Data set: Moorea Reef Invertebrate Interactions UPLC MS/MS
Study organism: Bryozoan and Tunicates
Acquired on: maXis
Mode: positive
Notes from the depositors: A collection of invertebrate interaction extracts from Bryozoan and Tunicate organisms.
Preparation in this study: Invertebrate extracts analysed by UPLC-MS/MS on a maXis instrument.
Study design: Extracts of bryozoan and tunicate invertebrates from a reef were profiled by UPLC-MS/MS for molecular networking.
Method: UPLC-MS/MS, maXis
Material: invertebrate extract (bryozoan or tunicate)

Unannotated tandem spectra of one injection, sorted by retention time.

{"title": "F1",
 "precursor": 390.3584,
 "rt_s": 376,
 "peakList": {"93.071": 16,"123.097": 16,"132.097": 17,"138.013": 18,"149.016": 14,"155.014": 14,"161.956": 15,"164.113": 17,"166.110": 19,"167.116": 13,"169.037": 18,"173.022": 15,"203.087": 13,"212.233": 21,"229.004": 16,"245.075": 18,"249.102": 16,"256.261": 51,"257.261": 18,"268.319": 14,"283.281": 14,"298.250": 14,"298.310": 100,"312.239": 16,"313.101": 18,"315.170": 16,"321.155": 16,"331.191": 17,"332.184": 14,"342.329": 27,"342.368": 14,"343.104": 16,"343.336": 23,"359.178": 14,"388.409": 18,"390.357": 21}}

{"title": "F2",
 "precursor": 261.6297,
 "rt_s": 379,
 "peakList": {"118.916": 20,"121.099": 15,"123.121": 16,"128.058": 16,"136.930": 100,"139.026": 16,"143.001": 19,"152.946": 14,"153.052": 18,"154.938": 35,"158.932": 15,"163.945": 20,"170.961": 15,"172.947": 43,"174.947": 16,"175.113": 15,"176.962": 13,"180.956": 21,"184.077": 14,"190.960": 16,"192.954": 28,"196.972": 15,"198.102": 17,"202.003": 14,"210.968": 30,"211.964": 15,"224.109": 15,"230.992": 15,"235.073": 17,"236.933": 14,"237.997": 19,"244.938": 14,"245.026": 15,"246.997": 13,"259.960": 14}}

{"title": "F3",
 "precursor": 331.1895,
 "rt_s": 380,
 "peakList": {"73.034": 24,"102.090": 36,"106.086": 37,"112.988": 30,"134.000": 29,"135.056": 37,"136.929": 24,"151.041": 25,"178.972": 30,"189.037": 36,"204.024": 36,"204.064": 25,"209.040": 28,"209.976": 29,"210.879": 32,"213.144": 25,"214.916": 33,"227.064": 32,"230.252": 25,"230.907": 30,"231.253": 29,"233.089": 34,"242.052": 24,"252.915": 29,"255.294": 36,"268.296": 54,"269.301": 23,"276.159": 26,"286.313": 54,"298.336": 24,"299.051": 30,"310.320": 24,"311.312": 68,"312.327": 100,"313.161": 34,"313.332": 27}}

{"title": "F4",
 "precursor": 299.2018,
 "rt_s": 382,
 "peakList": {"104.107": 48,"114.952": 40,"118.925": 79,"119.085": 56,"120.937": 41,"121.097": 62,"123.082": 49,"125.000": 38,"125.998": 37,"128.063": 78,"129.067": 60,"131.000": 37,"135.119": 52,"140.923": 50,"144.090": 48,"154.070": 37,"156.086": 100,"157.082": 45,"157.101": 39,"164.983": 50,"183.116": 83,"184.067": 72,"194.904": 42,"198.965": 45,"210.902": 50,"212.239": 38,"212.862": 51,"212.923": 54,"224.068": 45,"224.107": 41,"227.133": 41,"228.971": 91,"238.138": 39,"240.234": 38,"257.149": 38,"282.315": 50}}

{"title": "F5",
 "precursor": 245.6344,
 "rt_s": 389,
 "peakList": {"47.996": 35,"102.925": 66,"118.920": 47,"122.069": 26,"125.018": 37,"131.003": 41,"135.059": 27,"136.932": 100,"138.963": 33,"143.995": 27,"145.114": 32,"152.081": 31,"154.938": 58,"156.136": 27,"162.946": 37,"166.936": 38,"166.964": 50,"172.948": 43,"173.066": 24,"174.030": 33,"175.010": 27,"176.947": 35,"183.995": 38,"184.022": 30,"188.971": 42,"188.990": 37,"190.942": 39,"190.964": 27,"196.925": 36,"198.968": 26,"205.125": 32,"216.935": 41,"227.139": 46,"230.086": 32,"233.994": 34,"240.933": 50}}

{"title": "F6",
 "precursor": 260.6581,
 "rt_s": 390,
 "peakList": {"97.062": 48,"107.084": 65,"107.959": 54,"112.990": 40,"118.072": 48,"118.920": 55,"125.031": 54,"131.001": 50,"135.022": 44,"135.922": 55,"136.133": 71,"136.931": 98,"149.128": 58,"154.933": 40,"162.094": 43,"162.114": 50,"162.944": 100,"172.948": 46,"180.823": 44,"184.072": 74,"190.912": 41,"194.909": 41,"196.947": 40,"201.122": 59,"208.951": 54,"210.971": 45,"216.982": 46,"217.155": 40,"218.932": 55,"228.975": 55,"236.952": 40,"238.940": 40,"244.848": 51,"246.048": 51,"254.950": 66,"259.086": 44}}

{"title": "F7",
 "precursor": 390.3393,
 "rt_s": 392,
 "peakList": {"66.048": 4,"102.092": 4,"124.995": 3,"133.965": 5,"153.025": 3,"154.939": 4,"161.960": 4,"165.024": 3,"169.034": 4,"181.072": 4,"184.071": 3,"188.971": 3,"189.130": 4,"195.064": 3,"201.904": 3,"226.007": 3,"226.267": 4,"233.894": 4,"256.186": 3,"256.262": 100,"257.266": 18,"258.268": 6,"259.172": 4,"260.194": 4,"268.120": 3,"286.191": 3,"294.958": 4,"326.337": 14,"327.348": 5,"336.891": 4,"342.177": 4,"345.174": 3,"357.359": 4,"358.322": 3,"370.066": 4,"388.378": 5}}

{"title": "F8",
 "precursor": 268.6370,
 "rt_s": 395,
 "peakList": {"56.071": 22,"91.058": 23,"115.112": 23,"123.079": 21,"123.117": 20,"124.017": 18,"124.998": 19,"128.009": 17,"136.930": 100,"138.930": 25,"140.923": 23,"148.931": 17,"149.097": 20,"154.940": 66,"159.080": 21,"167.062": 20,"172.956": 20,"173.053": 21,"175.110": 21,"176.963": 18,"182.972": 22,"184.072": 21,"185.084": 23,"190.964": 28,"192.912": 18,"192.959": 25,"193.961": 24,"193.997": 17,"210.971": 17,"226.142": 25,"235.176": 25,"246.983": 23,"253.073": 19,"259.265": 22}}

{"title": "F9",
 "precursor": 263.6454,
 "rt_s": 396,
 "peakList": {"98.980": 24,"102.927": 16,"118.916": 25,"131.003": 49,"136.930": 100,"137.091": 23,"154.942": 71,"162.008": 21,"162.946": 26,"172.950": 29,"181.899": 21,"182.192": 17,"183.066": 19,"183.101": 22,"190.969": 16,"191.055": 21,"194.973": 20,"196.016": 24,"200.201": 16,"209.132": 20,"210.965": 16,"212.143": 23,"217.055": 16,"240.100": 17,"246.941": 15,"253.855": 16,"256.266": 18}}

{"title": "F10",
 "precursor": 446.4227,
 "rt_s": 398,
 "peakList": {"104.104": 17,"109.098": 15,"118.919": 17,"124.995": 14,"136.927": 19,"150.045": 20,"154.942": 29,"184.070": 15,"199.863": 16,"204.095": 16,"213.175": 15,"225.955": 15,"228.911": 19,"248.961": 17,"268.124": 16,"281.229": 17,"284.295": 24,"285.165": 16,"295.061": 15,"318.303": 15,"340.356": 46,"341.227": 17,"341.343": 18,"342.128": 16,"377.147": 15,"383.153": 20,"384.380": 68,"385.383": 38,"388.240": 15,"393.190": 17,"405.149": 15,"437.190": 23,"437.229": 15,"438.186": 17,"444.393": 17,"446.419": 100}}

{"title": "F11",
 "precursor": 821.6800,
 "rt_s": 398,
 "peakList": {"74.945": 5,"120.140": 6,"127.110": 7,"133.087": 7,"149.948": 5,"164.991": 5,"166.094": 5,"166.902": 5,"177.135": 7,"180.053": 6,"184.073": 100,"186.077": 6,"224.881": 4,"328.377": 5,"342.297": 4,"353.220": 6,"360.162": 6,"388.652": 5,"424.376": 8,"425.378": 5,"449.225": 5,"463.283": 5,"469.378": 5,"496.276": 14,"497.277": 16,"505.239": 6,"570.356": 6,"581.401": 5,"629.240": 5,"642.203": 5,"645.291": 5,"681.107": 5,"691.853": 5,"713.909": 6,"763.078": 5,"821.679": 10}}

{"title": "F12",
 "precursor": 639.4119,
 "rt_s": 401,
 "peakList": {"104.107": 20,"122.106": 20,"142.111": 28,"147.116": 18,"184.073": 24,"257.168": 19,"286.309": 18,"307.258": 18,"312.232": 19,"319.209": 19,"322.172": 20,"329.099": 24,"358.858": 18,"364.220": 20,"371.158": 20,"373.053": 22,"390.772": 18,"392.028": 20,"410.828": 19,"450.230": 30,"452.296": 23,"458.352": 21,"465.684": 21,"466.281": 18,"494.828": 24,"496.275": 19,"500.796": 19,"533.296": 23,"550.977": 19,"562.286": 21,"565.323": 27,"590.520": 22,"606.235": 21,"625.275": 19,"637.407": 27,"639.406": 100}}

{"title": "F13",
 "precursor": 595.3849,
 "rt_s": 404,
 "peakList": {"102.009": 12,"137.045": 12,"161.103": 12,"184.068": 10,"185.098": 10,"193.125": 13,"203.138": 9,"205.162": 10,"212.984": 12,"217.070": 10,"217.152": 11,"219.070": 13,"221.136": 13,"231.122": 14,"239.180": 10,"243.121": 9,"290.938": 10,"301.139": 10,"357.092": 11,"367.358": 9,"380.354": 10,"384.078": 12,"394.821": 10,"431.500": 14,"445.234": 10,"460.483": 10,"474.325": 10,"493.315": 11,"499.217": 10,"502.315": 11,"505.249": 17,"516.781": 10,"541.309": 10,"592.419": 11,"593.239": 10,"595.380": 100}}

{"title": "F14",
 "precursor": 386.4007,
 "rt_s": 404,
 "peakList": {"106.078": 10,"109.098": 8,"136.926": 15,"140.154": 8,"165.024": 9,"185.910": 11,"192.954": 10,"199.127": 8,"207.044": 8,"212.238": 10,"226.251": 10,"231.101": 11,"243.915": 11,"244.907": 9,"247.228": 8,"254.223": 8,"267.161": 15,"274.273": 13,"275.274": 9,"285.176": 9,"285.219": 10,"304.118": 12,"317.000": 8,"317.154": 8,"320.884": 9,"324.246": 10,"324.327": 13,"324.361": 72,"325.328": 10,"325.366": 33,"326.330": 8,"341.179": 11,"343.144": 8,"365.930": 11,"384.385": 14,"386.397": 100}}

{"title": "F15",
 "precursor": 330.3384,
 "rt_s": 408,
 "peakList": {"97.101": 36,"104.932": 26,"133.101": 43,"136.929": 100,"140.053": 43,"143.029": 45,"154.945": 34,"168.086": 34,"172.951": 34,"174.989": 32,"176.038": 33,"179.102": 42,"180.949": 39,"186.926": 34,"187.067": 30,"192.915": 38,"194.992": 39,"213.051": 33,"216.938": 35,"217.070": 26,"225.063": 29,"225.141": 36,"230.886": 34,"254.994": 27,"258.903": 40,"273.097": 38,"291.895": 34,"292.923": 43,"294.740": 43,"298.315": 29,"299.068": 22,"309.914": 36,"310.343": 29,"313.196": 29,"326.143": 26,"330.334": 40}}

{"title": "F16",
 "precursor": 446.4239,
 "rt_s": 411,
 "peakList": {"103.090": 15,"112.043": 21,"119.085": 17,"121.915": 17,"127.036": 15,"132.100": 16,"147.080": 19,"147.121": 14,"148.034": 14,"151.075": 20,"166.127": 21,"169.984": 14,"193.086": 19,"225.018": 16,"240.029": 14,"243.158": 19,"256.161": 15,"256.261": 24,"269.239": 17,"272.253": 18,"276.040": 18,"278.225": 17,"279.946": 15,"284.293": 55,"291.199": 20,"331.231": 15,"332.177": 14,"368.247": 14,"384.385": 79,"385.381": 18,"402.321": 18,"426.381": 17,"443.322": 17,"444.333": 16,"444.381": 15,"446.420": 100}}

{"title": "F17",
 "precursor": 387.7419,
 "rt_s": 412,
 "peakList": {"93.954": 22,"95.085": 20,"97.062": 19,"112.988": 18,"125.951": 20,"140.112": 20,"149.021": 20,"165.091": 20,"165.142": 18,"168.112": 17,"184.081": 19,"219.055": 23,"236.104": 18,"247.241": 17,"267.164": 18,"270.277": 19,"271.283": 18,"285.219": 19,"301.101": 17,"302.957": 19,"303.182": 19,"321.198": 20,"324.327": 24,"328.309": 23,"337.417": 23,"340.152": 18,"341.176": 100,"342.182": 17,"345.229": 17,"347.902": 17,"355.365": 21,"371.255": 26,"385.175": 28,"385.298": 25,"385.334": 20,"385.383": 43}}

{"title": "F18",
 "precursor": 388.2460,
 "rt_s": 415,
 "peakList": {"136.124": 21,"158.087": 17,"175.158": 24,"183.963": 20,"188.048": 17,"190.975": 22,"217.143": 21,"220.946": 19,"233.100": 17,"247.297": 25,"247.929": 26,"256.301": 20,"277.059": 25,"279.168": 19,"287.201": 20,"293.164": 17,"300.876": 20,"303.182": 29,"318.913": 23,"326.341": 20,"329.893": 17,"331.267": 17,"338.207": 21,"341.179": 100,"341.260": 17,"342.135": 18,"342.183": 53,"345.170": 21,"346.899": 18,"348.047": 22,"356.315": 19,"356.829": 23,"357.322": 20,"359.211": 21,"375.284": 21,"382.438": 17}}

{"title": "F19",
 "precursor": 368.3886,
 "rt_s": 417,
 "peakList": {"104.106": 28,"109.102": 36,"119.081": 32,"125.002": 36,"146.815": 39,"172.123": 27,"174.190": 45,"181.098": 34,"184.206": 30,"188.946": 26,"193.961": 32,"195.031": 34,"202.230": 50,"203.221": 34,"204.934": 26,"214.051": 42,"214.916": 27,"230.245": 28,"231.249": 36,"240.273": 27,"251.093": 30,"258.094": 31,"258.286": 34,"259.281": 41,"265.262": 39,"289.153": 29,"290.911": 33,"294.317": 29,"298.975": 33,"300.918": 33,"311.287": 30,"312.328": 100,"313.330": 40,"331.307": 29,"345.045": 33,"350.382": 33}}

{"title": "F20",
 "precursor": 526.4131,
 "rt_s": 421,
 "peakList": {"104.106": 40,"109.102": 35,"130.164": 24,"142.054": 35,"145.833": 28,"151.075": 29,"167.105": 31,"169.086": 31,"183.122": 33,"184.074": 25,"197.080": 40,"223.128": 32,"241.053": 27,"241.100": 26,"242.033": 24,"256.101": 35,"256.263": 100,"289.136": 27,"297.165": 28,"298.082": 26,"332.848": 25,"353.301": 30,"365.345": 26,"373.783": 24,"387.731": 26,"397.100": 26,"409.349": 24,"418.812": 32,"426.240": 34,"427.239": 25,"443.343": 31,"465.182": 30,"471.282": 38,"474.230": 26,"524.254": 24,"526.406": 78}}

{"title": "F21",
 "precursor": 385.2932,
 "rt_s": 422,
 "peakList": {"95.085": 21,"109.063": 21,"125.064": 15,"127.059": 20,"129.143": 19,"141.067": 14,"154.941": 15,"162.941": 17,"169.104": 20,"176.109": 12,"184.074": 13,"185.087": 18,"192.137": 12,"192.882": 16,"198.970": 14,"203.879": 15,"209.063": 13,"214.923": 14,"224.104": 18,"231.204": 16,"233.076": 15,"245.079": 16,"276.123": 12,"303.183": 12,"318.044": 17,"321.191": 13,"324.332": 14,"338.057": 17,"339.159": 16,"341.176": 46,"342.176": 15,"359.868": 18,"366.330": 12,"366.364": 19,"377.121": 14,"385.292": 100}}

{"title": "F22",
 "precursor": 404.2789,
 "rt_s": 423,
 "peakList": {"103.881": 37,"112.893": 36,"123.121": 47,"127.032": 41,"130.026": 38,"133.067": 34,"135.119": 51,"136.935": 36,"159.112": 34,"184.074": 58,"188.084": 42,"221.180": 37,"224.905": 39,"239.100": 40,"250.212": 39,"262.146": 36,"267.154": 39,"270.173": 46,"277.695": 59,"283.264": 33,"310.212": 35,"314.885": 52,"337.366": 60,"341.176": 48,"342.181": 36,"343.195": 100,"357.153": 46,"358.240": 40,"358.863": 34,"361.201": 55,"372.297": 49,"373.264": 47,"374.299": 37,"382.766": 54,"383.038": 60,"394.746": 58}}

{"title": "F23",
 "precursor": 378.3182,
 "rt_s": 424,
 "peakList": {"96.079": 29,"107.091": 26,"120.081": 22,"135.111": 23,"143.087": 27,"145.059": 21,"147.105": 21,"153.067": 32,"157.102": 24,"159.102": 26,"166.074": 21,"170.099": 23,"171.109": 28,"172.112": 71,"174.138": 22,"176.144": 21,"183.118": 24,"184.073": 46,"201.134": 23,"203.173": 21,"205.051": 30,"216.983": 23,"222.116": 30,"250.171": 38,"256.289": 20,"265.140": 24,"295.188": 23,"309.907": 22,"313.202": 21,"315.277": 21,"333.218": 25,"334.207": 31,"335.276": 23,"341.181": 37,"363.295": 23,"378.315": 100}}

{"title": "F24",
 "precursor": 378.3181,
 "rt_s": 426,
 "peakList": {"63.059": 47,"105.070": 71,"119.085": 53,"121.106": 53,"133.014": 46,"133.110": 46,"144.085": 75,"151.112": 59,"155.091": 45,"157.100": 60,"172.111": 100,"174.123": 55,"176.146": 51,"184.082": 45,"185.079": 100,"195.946": 53,"231.854": 45,"239.165": 52,"245.238": 63,"257.140": 53,"258.123": 57,"268.163": 48,"270.873": 58,"273.130": 45,"286.168": 54,"291.159": 52,"310.923": 63,"317.162": 52,"318.903": 93,"326.931": 60,"329.872": 47,"347.870": 81,"367.774": 51,"374.903": 47,"376.295": 46,"378.317": 94}}

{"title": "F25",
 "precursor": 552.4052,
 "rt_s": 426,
 "peakList": {"61.996": 20,"104.104": 18,"109.105": 23,"119.092": 23,"123.079": 18,"171.089": 21,"178.116": 19,"184.071": 32,"207.095": 22,"244.114": 19,"256.262": 100,"256.298": 35,"257.274": 18,"258.107": 21,"268.013": 21,"277.281": 19,"287.107": 19,"297.245": 26,"301.291": 22,"302.217": 19,"308.173": 21,"320.682": 21,"355.299": 20,"386.467": 22,"400.863": 21,"410.985": 24,"414.460": 23,"414.918": 23,"436.311": 23,"493.045": 22,"495.068": 22,"495.402": 20,"507.962": 21,"509.096": 87,"511.096": 26,"549.473": 20}}

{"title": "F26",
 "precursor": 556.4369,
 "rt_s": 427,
 "peakList": {"101.904": 7,"104.106": 6,"111.117": 6,"131.028": 5,"137.131": 6,"143.058": 6,"163.111": 5,"163.887": 5,"184.083": 8,"220.935": 8,"228.227": 10,"245.066": 5,"256.264": 100,"257.268": 21,"270.186": 6,"284.293": 25,"285.297": 8,"285.327": 6,"288.920": 6,"300.287": 6,"314.084": 6,"324.899": 7,"328.324": 5,"341.173": 5,"366.323": 5,"417.296": 8,"430.316": 5,"430.803": 7,"433.221": 5,"479.290": 8,"542.416": 5,"551.281": 5,"554.373": 6,"554.462": 5,"554.888": 6,"556.436": 16}}

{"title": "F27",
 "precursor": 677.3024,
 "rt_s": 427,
 "peakList": {"68.084": 18,"94.070": 24,"104.115": 18,"124.034": 20,"154.092": 18,"177.087": 22,"184.070": 100,"185.074": 19,"189.995": 19,"221.113": 18,"267.148": 21,"279.139": 19,"313.166": 18,"314.126": 18,"314.176": 18,"335.196": 17,"349.176": 27,"352.293": 19,"353.303": 21,"399.204": 17,"421.201": 18,"440.008": 22,"444.307": 20,"448.851": 22,"470.832": 20,"474.265": 40,"484.866": 17,"496.183": 20,"499.311": 17,"513.324": 26,"517.243": 22,"606.299": 18,"607.480": 20,"640.391": 19,"675.431": 21,"677.297": 42}}

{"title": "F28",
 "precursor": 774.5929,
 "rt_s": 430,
 "peakList": {"120.966": 23,"147.860": 26,"168.058": 19,"179.984": 25,"184.073": 100,"186.081": 23,"207.992": 25,"208.012": 30,"219.141": 29,"286.262": 23,"346.180": 21,"354.204": 24,"374.098": 27,"386.182": 24,"388.107": 21,"413.274": 19,"439.811": 23,"463.300": 22,"476.294": 19,"487.181": 21,"531.507": 20,"566.350": 21,"570.527": 21,"586.534": 22,"590.507": 25,"592.533": 28,"659.088": 22,"685.438": 21,"686.637": 21,"714.508": 66,"716.495": 32,"726.566": 23,"743.248": 25,"770.591": 28,"770.652": 23,"774.587": 59}}

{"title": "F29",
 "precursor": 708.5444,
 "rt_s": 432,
 "peakList": {"133.977": 8,"141.173": 9,"144.064": 9,"162.077": 10,"163.083": 11,"180.092": 8,"181.088": 11,"184.072": 39,"185.071": 8,"197.076": 8,"222.095": 9,"228.057": 11,"266.979": 9,"341.312": 8,"348.300": 13,"361.840": 8,"365.121": 9,"366.212": 8,"376.237": 9,"379.287": 7,"388.245": 9,"389.190": 8,"392.185": 8,"417.267": 9,"432.836": 7,"437.196": 10,"439.820": 9,"451.391": 9,"523.667": 19,"575.441": 11,"578.360": 8,"600.714": 8,"624.704": 9,"690.531": 8,"705.290": 9,"708.537": 100}}

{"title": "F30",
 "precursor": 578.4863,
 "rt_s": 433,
 "peakList": {"105.085": 57,"150.104": 57,"170.112": 68,"175.142": 57,"197.134": 51,"212.129": 53,"235.124": 89,"251.027": 58,"256.267": 67,"273.202": 67,"284.290": 84,"292.902": 55,"293.188": 50,"301.150": 55,"315.093": 51,"321.198": 61,"342.129": 55,"354.190": 66,"395.786": 54,"402.122": 57,"412.292": 58,"421.821": 64,"430.322": 88,"431.327": 50,"432.071": 100,"434.340": 51,"465.753": 55,"473.555": 66,"501.384": 63,"522.708": 51,"532.810": 70,"558.492": 57,"560.480": 58,"575.365": 58,"575.434": 70,"576.429": 51}}

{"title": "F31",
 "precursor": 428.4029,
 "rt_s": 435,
 "peakList": {"109.103": 24,"121.099": 22,"126.054": 22,"137.982": 21,"163.102": 20,"170.042": 20,"171.138": 20,"176.995": 23,"178.988": 19,"184.070": 32,"185.038": 24,"185.155": 31,"195.109": 32,"196.236": 19,"218.121": 21,"228.220": 20,"245.032": 23,"252.141": 24,"256.265": 100,"257.267": 20,"266.282": 19,"270.278": 20,"283.264": 21,"284.293": 33,"285.179": 26,"293.185": 24,"323.062": 21,"351.269": 20,"358.124": 22,"368.390": 30,"382.343": 22,"385.299": 21,"410.344": 38,"411.351": 20,"426.375": 79,"428.401": 45}}

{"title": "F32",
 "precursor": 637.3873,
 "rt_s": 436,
 "peakList": {"71.900": 22,"94.927": 16,"135.057": 19,"166.094": 17,"178.932": 14,"183.131": 16,"184.079": 18,"208.110": 15,"226.946": 21,"228.063": 19,"229.116": 14,"237.185": 15,"271.126": 17,"329.172": 16,"341.166": 14,"364.243": 16,"367.218": 16,"385.811": 18,"389.673": 21,"403.783": 16,"404.735": 19,"410.216": 17,"418.247": 18,"420.809": 15,"423.781": 17,"460.326": 15,"496.475": 16,"500.828": 19,"509.510": 16,"535.294": 22,"581.359": 15,"592.756": 19,"603.384": 17,"604.332": 21,"634.426": 15,"637.387": 100}}

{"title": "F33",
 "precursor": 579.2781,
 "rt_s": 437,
 "peakList": {"133.113": 29,"145.102": 24,"147.107": 29,"155.180": 31,"158.962": 26,"169.104": 29,"184.087": 23,"199.150": 38,"249.954": 26,"261.158": 27,"284.293": 31,"293.182": 32,"302.276": 23,"321.197": 28,"347.332": 25,"349.158": 26,"359.163": 27,"378.408": 27,"379.225": 35,"401.281": 26,"406.714": 38,"407.722": 38,"427.252": 25,"429.821": 27,"430.312": 29,"430.829": 34,"431.331": 38,"450.281": 29,"489.331": 27,"550.259": 27,"558.680": 25,"560.119": 27,"561.264": 25,"576.458": 24,"577.251": 25,"579.272": 100}}

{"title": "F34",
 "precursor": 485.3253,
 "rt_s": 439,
 "peakList": {"103.044": 33,"143.037": 44,"147.126": 31,"149.006": 49,"151.148": 37,"153.059": 40,"175.087": 48,"184.075": 41,"204.044": 35,"207.204": 35,"228.230": 36,"228.252": 30,"241.115": 50,"252.150": 37,"256.260": 100,"257.262": 84,"260.101": 32,"280.299": 40,"284.300": 32,"290.212": 33,"302.189": 38,"316.206": 37,"317.052": 44,"319.191": 46,"320.892": 45,"338.346": 38,"347.854": 49,"348.211": 57,"352.354": 31,"354.871": 34,"365.325": 41,"367.206": 36,"387.218": 40,"401.153": 36,"405.135": 31,"441.904": 39}}

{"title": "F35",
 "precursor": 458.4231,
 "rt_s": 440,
 "peakList": {"98.096": 29,"113.149": 26,"114.088": 27,"128.042": 26,"134.106": 29,"144.085": 28,"150.030": 23,"156.142": 24,"157.111": 34,"157.142": 23,"159.069": 22,"161.035": 22,"174.148": 100,"175.154": 37,"177.090": 22,"184.072": 21,"228.051": 23,"229.085": 23,"244.024": 23,"261.138": 24,"267.271": 26,"275.155": 22,"277.188": 25,"284.294": 48,"285.327": 29,"292.902": 22,"304.135": 22,"323.222": 28,"325.310": 67,"325.339": 25,"331.206": 21,"341.650": 24,"342.879": 23,"377.835": 29,"426.335": 24,"426.364": 34}}

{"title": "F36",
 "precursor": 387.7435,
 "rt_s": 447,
 "peakList": {"136.938": 17,"149.029": 13,"159.067": 18,"174.135": 19,"184.079": 15,"198.973": 16,"210.143": 13,"217.193": 14,"228.192": 15,"239.240": 18,"260.914": 13,"261.155": 14,"273.024": 23,"285.172": 17,"293.175": 12,"303.186": 42,"321.826": 13,"324.364": 12,"328.349": 22,"330.146": 12,"331.152": 14,"337.191": 13,"341.180": 100,"342.181": 31,"342.267": 14,"343.403": 14,"366.258": 15,"369.049": 13,"370.415": 19,"371.265": 16,"372.369": 13,"384.956": 13,"385.276": 20,"386.217": 16}}

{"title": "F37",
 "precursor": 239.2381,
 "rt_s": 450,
 "peakList": {"72.984": 56,"110.989": 53,"112.990": 71,"118.968": 48,"125.993": 29,"131.003": 44,"133.037": 100,"134.996": 43,"145.095": 40,"159.115": 52,"165.088": 61,"168.058": 47,"174.062": 34,"174.987": 33,"183.863": 41,"201.046": 31,"215.009": 39}}

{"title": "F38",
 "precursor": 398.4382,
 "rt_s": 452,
 "peakList": {"97.064": 7,"115.021": 7,"127.000": 9,"131.083": 6,"143.084": 6,"145.006": 8,"147.119": 7,"149.009": 8,"153.059": 6,"158.105": 8,"159.120": 6,"161.030": 7,"162.954": 7,"163.030": 7,"176.120": 7,"190.129": 6,"191.974": 9,"202.218": 28,"212.158": 6,"212.237": 13,"213.016": 8,"219.135": 7,"230.244": 18,"230.273": 10,"231.251": 9,"237.154": 6,"258.278": 11,"277.198": 6,"284.196": 7,"285.139": 6,"313.274": 6,"325.067": 9,"338.339": 8,"341.173": 7,"377.090": 7,"398.434": 100}}

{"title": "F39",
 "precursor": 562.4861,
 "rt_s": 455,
 "peakList": {"112.959": 9,"119.090": 10,"177.116": 9,"215.181": 10,"219.173": 27,"220.933": 8,"223.146": 11,"235.143": 8,"254.150": 10,"278.953": 8,"283.824": 8,"284.293": 96,"285.291": 20,"286.305": 9,"303.207": 9,"304.264": 12,"305.219": 8,"305.259": 8,"317.052": 9,"326.273": 8,"348.694": 8,"357.247": 9,"366.307": 10,"378.772": 8,"385.188": 8,"410.284": 8,"411.388": 9,"414.318": 9,"424.858": 8,"431.753": 10,"450.295": 9,"458.348": 8,"488.323": 8,"524.300": 8,"547.348": 10,"562.481": 100}}

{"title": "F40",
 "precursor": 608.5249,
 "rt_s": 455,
 "peakList": {"123.119": 5,"147.112": 7,"149.050": 5,"184.079": 6,"200.970": 6,"219.170": 12,"244.873": 5,"278.243": 10,"278.268": 6,"279.125": 5,"279.247": 5,"282.131": 6,"294.999": 6,"297.183": 6,"306.273": 7,"309.151": 5,"328.302": 7,"334.214": 6,"343.189": 6,"346.039": 5,"353.264": 100,"354.269": 22,"359.144": 5,"365.717": 6,"410.840": 6,"417.068": 5,"422.259": 6,"427.757": 6,"445.851": 5,"513.229": 7,"532.222": 6,"544.312": 6,"560.251": 6,"589.264": 5,"593.477": 6,"606.513": 9}}
